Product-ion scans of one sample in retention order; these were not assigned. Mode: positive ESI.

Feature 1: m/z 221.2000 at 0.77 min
strong (>30%): 203.122
medium (5-30%): 111.064 113.116 121.111 125.107 133.073 137.124 147.168 151.103 161.100 163.110 164.935 175.049 177.183 179.207 193.150 204.154
weak (<5%): 149.043

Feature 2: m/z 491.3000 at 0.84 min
strong (>30%): 473.154
medium (5-30%): 196.958 252.242 285.116 343.125 361.132 371.089 377.238 393.097 403.216 417.126 429.439 430.975 433.252 447.101 455.360 456.247 474.297

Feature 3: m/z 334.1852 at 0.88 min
strong (>30%): 100.984 113.050 169.030 171.045 317.110
medium (5-30%): 97.043 99.083 109.032 111.029 115.044 141.067 149.048 156.995 166.959 204.126 257.140 299.159 316.226

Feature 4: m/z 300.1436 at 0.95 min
strong (>30%): 282.200 283.137
medium (5-30%): 211.852 222.819 237.056 240.214 241.036 254.122 255.281 265.202
weak (<5%): 225.125 227.062

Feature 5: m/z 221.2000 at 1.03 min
strong (>30%): 203.184
medium (5-30%): 125.018 137.114 163.174 165.184 177.121 179.079 193.205 203.967
weak (<5%): 97.061 111.137 113.105 123.053 147.100 151.110

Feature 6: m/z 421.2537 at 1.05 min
strong (>30%): 361.184 403.217
medium (5-30%): 123.018 191.202 193.206 289.126 291.191 307.210 323.387 333.175 347.255 359.298 363.231 375.303 377.179 385.191 386.323 404.254

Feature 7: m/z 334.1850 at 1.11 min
strong (>30%): 97.022 101.002 113.049 171.008 317.155
medium (5-30%): 99.027 109.059 111.051 114.989 123.060 131.031 149.016 154.899 156.983 167.013 168.981 299.201 316.252

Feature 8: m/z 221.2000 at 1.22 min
strong (>30%): 203.070
medium (5-30%): 109.088 111.010 123.152 125.025 127.089 149.129 157.173 159.173 161.100 165.084 175.164 177.141 179.202 193.112
weak (<5%): 113.090 179.833 185.196

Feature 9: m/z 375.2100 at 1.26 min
strong (>30%): 357.110 358.143
medium (5-30%): 123.033 151.173 213.135 265.151 275.135 277.094 287.178 298.262 311.257 315.110 317.114 331.095 333.336 339.182 340.131 347.258

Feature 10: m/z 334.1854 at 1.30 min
strong (>30%): 97.062 100.966 114.998 148.960 168.955 171.006 316.106 317.140
medium (5-30%): 98.961 109.059 111.077 112.995 122.965 141.030 157.119 167.026 204.054 299.102

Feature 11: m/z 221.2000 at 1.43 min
strong (>30%): 203.133
medium (5-30%): 109.084 111.084 119.076 123.134 135.079 137.026 159.173 161.130 163.047 175.136 179.186 193.168
weak (<5%): 83.078 125.068 133.117 160.045 165.954

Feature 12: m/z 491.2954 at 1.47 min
strong (>30%): 431.057 473.248 474.353
medium (5-30%): 252.306 279.158 321.092 371.302 379.051 391.198 393.085 403.222 415.370 432.178 433.269 447.241 455.164 456.158 472.406

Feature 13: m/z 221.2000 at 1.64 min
strong (>30%): 203.077
medium (5-30%): 133.041 147.061 161.021 162.956 165.127 175.067 177.050 179.178 193.113
weak (<5%): 151.073

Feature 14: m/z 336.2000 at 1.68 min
strong (>30%): 301.159 318.220 319.074
medium (5-30%): 96.976 99.059 101.122 113.071 114.946 122.985 141.026 201.109 208.113 222.224 251.085 261.154 290.191 294.222 300.057

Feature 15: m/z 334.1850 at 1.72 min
strong (>30%): 97.060 101.062 113.109 169.067 171.010 316.163 317.183
medium (5-30%): 98.969 109.047 111.083 114.941 122.966 131.025 141.037 148.996 155.078 166.990 204.004

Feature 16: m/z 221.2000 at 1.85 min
strong (>30%): 163.126 175.215 203.067
medium (5-30%): 109.144 111.094 113.097 121.021 123.015 137.035 161.100 161.836 177.078 179.087 193.080
weak (<5%): 135.864 149.079 159.048 203.960

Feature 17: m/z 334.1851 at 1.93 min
strong (>30%): 97.096 101.031 112.966 167.063 169.018 171.048 317.121
medium (5-30%): 98.979 108.955 111.025 115.069 123.046 141.051 148.998 257.069 271.123 299.192 316.239

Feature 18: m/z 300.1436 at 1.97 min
strong (>30%): 282.324 283.196
medium (5-30%): 225.221 237.106 254.109 255.311 265.286
weak (<5%): 168.060 195.192 264.166

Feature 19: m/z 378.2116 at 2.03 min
strong (>30%): 97.090 98.963 115.008 156.985 343.240 360.274 361.197
medium (5-30%): 111.007 113.061 123.104 141.081 141.916 169.015 171.145 248.136 290.163 315.157 334.131

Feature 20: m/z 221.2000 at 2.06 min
strong (>30%): 203.119
medium (5-30%): 109.066 111.027 113.005 123.141 125.101 151.118 161.135 163.160 165.073 175.167 177.162 179.068 193.083
weak (<5%): 95.088 185.106 204.110

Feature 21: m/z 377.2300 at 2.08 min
strong (>30%): 95.085 96.891 123.081 125.094 132.987 151.075 289.140 317.133 335.205 351.356

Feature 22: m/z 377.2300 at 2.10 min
strong (>30%): 359.189 360.200
medium (5-30%): 165.103 179.134 191.168 227.022 233.241 249.239 289.156 303.210 317.088 319.190 331.306 333.177 335.221 341.316 342.251
weak (<5%): 247.195

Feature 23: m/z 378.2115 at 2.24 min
strong (>30%): 98.999 113.011 248.000 343.174 360.172 361.200
medium (5-30%): 97.070 101.046 110.997 114.980 119.009 123.096 141.100 157.113 301.133 318.298 333.232 369.706

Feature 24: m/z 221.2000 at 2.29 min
strong (>30%): 203.240
medium (5-30%): 123.080 133.102 159.084 161.075 161.881 175.186 193.090 204.253
weak (<5%): 113.121 124.964 147.145 176.915

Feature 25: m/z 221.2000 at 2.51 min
strong (>30%): 163.089 203.121
medium (5-30%): 113.125 121.093 122.995 133.007 149.093 159.086 161.089 163.946 165.120 175.204 179.052 180.167 193.166
weak (<5%): 109.080 146.857 204.118

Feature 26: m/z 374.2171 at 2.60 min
strong (>30%): 315.047 357.158 358.236
medium (5-30%): 108.984 219.128 270.174 273.026 284.954 287.099 291.111 293.159 298.287 301.235 316.890 328.314 331.093 339.153 347.221

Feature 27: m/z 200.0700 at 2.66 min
strong (>30%): 158.040
medium (5-30%): 139.183 140.051 159.070 182.131
weak (<5%): 96.976 124.930 141.026 172.095 183.168

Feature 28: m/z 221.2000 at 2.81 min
strong (>30%): 175.203 203.114
medium (5-30%): 113.109 123.079 133.044 137.161 159.106 163.029 165.172 179.213 190.899 203.986
weak (<5%): 99.015 109.119 124.910 145.068 189.104 206.205

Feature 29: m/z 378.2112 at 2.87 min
strong (>30%): 98.989 115.014 123.079 248.266 343.238 360.250 361.287
medium (5-30%): 95.007 97.108 111.055 113.013 121.143 155.109 157.046 318.195 333.222 346.325 369.806

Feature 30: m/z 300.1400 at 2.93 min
strong (>30%): 282.128 283.116
medium (5-30%): 203.009 240.158 241.101 254.214 255.068 265.302
weak (<5%): 123.078 209.967 211.966 237.177 243.215 264.118

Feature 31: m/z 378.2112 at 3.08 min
strong (>30%): 343.173 360.185 361.245
medium (5-30%): 97.019 99.050 113.072 115.010 123.021 137.007 141.046 157.078 171.083 247.957 315.085 318.217 320.129 333.116 337.222

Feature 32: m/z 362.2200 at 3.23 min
strong (>30%): 345.125
medium (5-30%): 97.028 99.059 100.876 111.006 113.007 114.925 123.033 156.891 232.213 285.196 299.172 302.122 303.030 317.154 318.100 327.117 344.026

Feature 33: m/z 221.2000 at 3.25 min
strong (>30%): 203.144
medium (5-30%): 113.147 125.033 161.118 163.091 165.124 175.200 177.148 179.057 193.147
weak (<5%): 105.019 123.101 135.006 147.025 160.006 184.975

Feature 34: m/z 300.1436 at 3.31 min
strong (>30%): 283.238
medium (5-30%): 240.127 254.180 255.110 264.161 265.212
weak (<5%): 123.046 169.078 272.328 284.000

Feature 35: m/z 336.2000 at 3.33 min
strong (>30%): 123.001 318.273 319.267
medium (5-30%): 97.128 113.037 115.046 157.137 169.115 173.206 185.141 206.170 261.063 273.227 276.304 290.330 294.325 300.073 301.298

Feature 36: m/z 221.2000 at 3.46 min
strong (>30%): 175.177 203.211
medium (5-30%): 111.066 112.992 121.138 123.121 125.072 127.126 137.141 147.064 161.108 163.201 165.121 177.108 185.033 193.106
weak (<5%): 97.127 133.055

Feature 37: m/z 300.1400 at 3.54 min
strong (>30%): 282.158 283.178
medium (5-30%): 166.080 169.143 241.079 254.252 255.205
weak (<5%): 237.229 257.204 258.117 265.247

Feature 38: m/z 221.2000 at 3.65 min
strong (>30%): 203.222
medium (5-30%): 109.136 112.916 119.103 125.082 161.110 163.002 175.056 193.185
weak (<5%): 147.081 151.038 165.166 177.056 179.167 189.175 203.997

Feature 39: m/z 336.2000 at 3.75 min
strong (>30%): 301.193 318.181 319.203
medium (5-30%): 95.025 97.125 101.097 109.128 115.056 123.038 130.975 136.921 141.122 154.978 169.105 222.220 261.097 273.122 285.155

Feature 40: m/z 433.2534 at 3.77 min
strong (>30%): 415.310 416.272
medium (5-30%): 85.090 99.064 127.101 275.159 289.271 301.213 321.131 323.123 338.381 357.186 373.209 375.241 387.217 389.227 397.184 398.271

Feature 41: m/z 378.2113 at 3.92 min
strong (>30%): 99.024 343.324 360.305 361.296
medium (5-30%): 97.035 101.124 113.044 115.049 123.122 136.983 157.135 169.139 183.198 248.303 315.201 318.321 333.175 355.148

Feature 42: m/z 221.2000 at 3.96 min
strong (>30%): 203.093
medium (5-30%): 111.126 113.040 123.044 137.084 151.042 161.104 165.059 175.082 193.157 204.143
weak (<5%): 125.101 133.065 147.158 185.097 189.091

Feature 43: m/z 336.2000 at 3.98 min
strong (>30%): 115.088 301.229 318.185 319.263
medium (5-30%): 99.068 101.079 109.129 113.094 123.083 131.068 137.039 157.106 169.178 204.160 248.132 262.264 290.259 295.134

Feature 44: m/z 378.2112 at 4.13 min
strong (>30%): 97.047 112.984 115.020 141.037 360.344 361.234
medium (5-30%): 99.038 110.928 123.141 131.170 157.151 248.235 304.264 315.187 320.364 342.111 343.132 359.703

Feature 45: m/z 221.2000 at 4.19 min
strong (>30%): 175.192 203.179
medium (5-30%): 97.004 111.048 113.119 120.957 125.153 136.133 137.054 161.088 163.075 165.135 177.169 179.149 193.150 204.086
weak (<5%): 145.105 158.968

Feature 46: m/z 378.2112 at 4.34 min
strong (>30%): 99.061 156.944 248.217 360.270 361.168
medium (5-30%): 85.056 97.045 111.026 113.000 115.021 123.014 137.100 141.143 153.041 314.973 332.358 336.240 343.141

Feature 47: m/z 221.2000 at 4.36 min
strong (>30%): 203.104
medium (5-30%): 109.023 113.043 147.127 161.034 163.116 175.079 177.174 179.174 193.117
weak (<5%): 134.988 159.095 164.075 165.148 189.074

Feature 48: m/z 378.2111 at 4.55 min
strong (>30%): 98.948 112.970 157.084 248.295 343.254 360.352 361.311
medium (5-30%): 97.102 101.052 111.038 115.011 141.113 142.003 189.187 318.219 337.221 342.118 355.082

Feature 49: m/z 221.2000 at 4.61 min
strong (>30%): 175.156 203.075
medium (5-30%): 109.088 113.031 121.062 123.069 132.987 161.032 163.109 165.117 177.050 179.110 185.167 193.146
weak (<5%): 111.065 137.149 149.153 157.032

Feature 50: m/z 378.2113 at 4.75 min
strong (>30%): 99.054 360.239 361.304
medium (5-30%): 97.085 101.035 109.083 111.095 113.007 115.111 123.058 141.004 142.092 155.123 156.916 248.141 318.085 342.270 343.169

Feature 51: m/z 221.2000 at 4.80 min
strong (>30%): 203.161
medium (5-30%): 113.114 125.079 137.072 147.063 161.164 163.214 164.212 179.178 193.187
weak (<5%): 151.164 165.176 185.210 204.177 210.786

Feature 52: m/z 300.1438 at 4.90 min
strong (>30%): 282.212 283.162
medium (5-30%): 237.177 240.080 255.202 264.327 265.281
weak (<5%): 143.092 155.081 171.950 205.044 212.123 225.159 241.209 283.892

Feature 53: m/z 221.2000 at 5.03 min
strong (>30%): 203.113
medium (5-30%): 112.999 161.112 163.062 175.164 179.054 185.230
weak (<5%): 109.137 123.109 143.173 147.145 177.129 193.109 204.140

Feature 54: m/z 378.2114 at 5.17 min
strong (>30%): 99.044 111.051 113.012 114.985 123.034 141.040 248.122 360.291 361.318
medium (5-30%): 97.060 101.067 125.062 136.905 153.073 301.304 318.186 320.202 343.224

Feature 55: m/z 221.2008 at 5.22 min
strong (>30%): 163.182 179.079 203.129
medium (5-30%): 159.183 161.029 165.119 175.160 177.177 189.056 204.173
weak (<5%): 81.084 113.089 133.167 147.070 157.204

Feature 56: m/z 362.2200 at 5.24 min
strong (>30%): 344.309 345.253
medium (5-30%): 85.082 97.069 98.960 101.122 113.047 115.082 123.012 157.138 181.177 232.177 271.048 295.114 317.280 326.386 327.169 343.224

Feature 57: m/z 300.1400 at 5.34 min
strong (>30%): 282.184 283.211
medium (5-30%): 239.109 241.135 254.224 255.303 265.203
weak (<5%): 123.963 169.930 225.228 233.206 240.248 256.305 259.113

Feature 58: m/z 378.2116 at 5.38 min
strong (>30%): 97.072 99.040 111.062 113.078 115.006 360.344 361.179
medium (5-30%): 95.068 100.885 123.068 141.084 155.092 157.014 248.026 297.071 342.032 343.021 355.242

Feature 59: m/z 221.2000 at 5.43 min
strong (>30%): 203.171
medium (5-30%): 123.123 125.043 137.038 161.069 162.023 163.035 165.054 175.081 177.104 179.116 193.106 204.033
weak (<5%): 121.087 135.094 136.061 142.996 185.105

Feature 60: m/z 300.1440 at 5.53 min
strong (>30%): 282.231 283.190
medium (5-30%): 225.163 237.132 240.209 265.242 281.215
weak (<5%): 127.087 175.159 176.147 179.111 259.321 264.299

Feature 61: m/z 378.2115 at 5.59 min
strong (>30%): 360.207 361.117
medium (5-30%): 97.036 99.066 101.067 113.001 114.979 123.032 125.023 141.029 157.139 248.146 290.210 315.213 318.141 320.042 337.176 343.230

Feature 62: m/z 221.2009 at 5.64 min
strong (>30%): 175.105 203.141
medium (5-30%): 109.030 113.098 125.101 151.119 161.143 163.089 177.010 179.125 180.127 193.230 203.869 221.202
weak (<5%): 121.151 137.080 149.104 185.201

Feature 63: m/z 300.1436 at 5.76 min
strong (>30%): 282.213 283.114
medium (5-30%): 123.034 200.239 240.082 241.188 254.304 255.273 258.134 265.175
weak (<5%): 168.154 169.216 212.063 264.242

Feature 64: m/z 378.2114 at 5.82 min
strong (>30%): 123.014 360.247 361.293
medium (5-30%): 97.056 99.042 101.041 111.043 113.104 115.060 125.087 130.991 157.056 248.152 315.309 318.129 336.268 342.325 343.220

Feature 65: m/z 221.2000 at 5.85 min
strong (>30%): 203.195
medium (5-30%): 109.092 111.097 124.985 146.970 150.147 150.996 161.085 163.083 163.908 165.114 175.139 177.231 179.223 185.223 191.090 193.101 204.216

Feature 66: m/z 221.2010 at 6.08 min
strong (>30%): 203.103
medium (5-30%): 111.060 113.019 123.085 125.088 151.052 159.051 161.071 163.130 165.040 175.092 177.130 179.109 193.125
weak (<5%): 147.194 149.141

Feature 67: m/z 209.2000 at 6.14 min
strong (>30%): 191.152
medium (5-30%): 135.135 139.171 148.991 151.087 163.117 167.160 177.214 182.072
weak (<5%): 111.150 113.075 153.138 181.182

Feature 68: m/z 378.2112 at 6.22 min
strong (>30%): 99.005 360.281 361.160
medium (5-30%): 97.055 101.079 111.066 113.053 115.034 123.065 137.086 139.061 141.089 157.073 185.226 318.141 320.030 343.274 359.144

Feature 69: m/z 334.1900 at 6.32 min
strong (>30%): 97.064 101.065 113.016 114.990 169.062 171.088 316.085 317.177
medium (5-30%): 99.039 109.034 111.087 123.052 148.978 155.116 157.138 167.121 257.231 299.078

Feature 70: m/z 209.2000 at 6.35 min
strong (>30%): 149.048 191.096
medium (5-30%): 123.125 135.041 151.126 152.119 163.137 167.161 177.064 182.163 192.101
weak (<5%): 109.140 113.099 125.086 127.078 133.121 137.105 179.018

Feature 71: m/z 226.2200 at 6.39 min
strong (>30%): 100.059 166.186 167.204 208.165
medium (5-30%): 123.129 140.186 141.164 150.140 180.110 190.193 209.214
weak (<5%): 115.094 144.061 152.198 181.139 183.151 191.211 198.094

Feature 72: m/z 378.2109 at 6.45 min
strong (>30%): 97.074 99.050 360.248 361.204
medium (5-30%): 95.088 111.027 112.972 114.961 123.049 137.066 143.074 155.082 157.057 248.133 290.231 318.103 337.149 343.139

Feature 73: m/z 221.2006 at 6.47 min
strong (>30%): 161.008 203.105
medium (5-30%): 113.021 123.059 125.100 151.125 163.077 164.985 175.107 179.119 185.083 193.163 203.938
weak (<5%): 111.064 133.045 135.031 148.964 177.097

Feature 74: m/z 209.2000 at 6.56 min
strong (>30%): 191.066
medium (5-30%): 111.097 113.040 135.061 139.114 149.138 151.073 152.163 153.066 163.050 167.134 181.084 182.233
weak (<5%): 109.093 165.145 177.066 192.033

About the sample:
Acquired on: LTQ Velos ETD
Sample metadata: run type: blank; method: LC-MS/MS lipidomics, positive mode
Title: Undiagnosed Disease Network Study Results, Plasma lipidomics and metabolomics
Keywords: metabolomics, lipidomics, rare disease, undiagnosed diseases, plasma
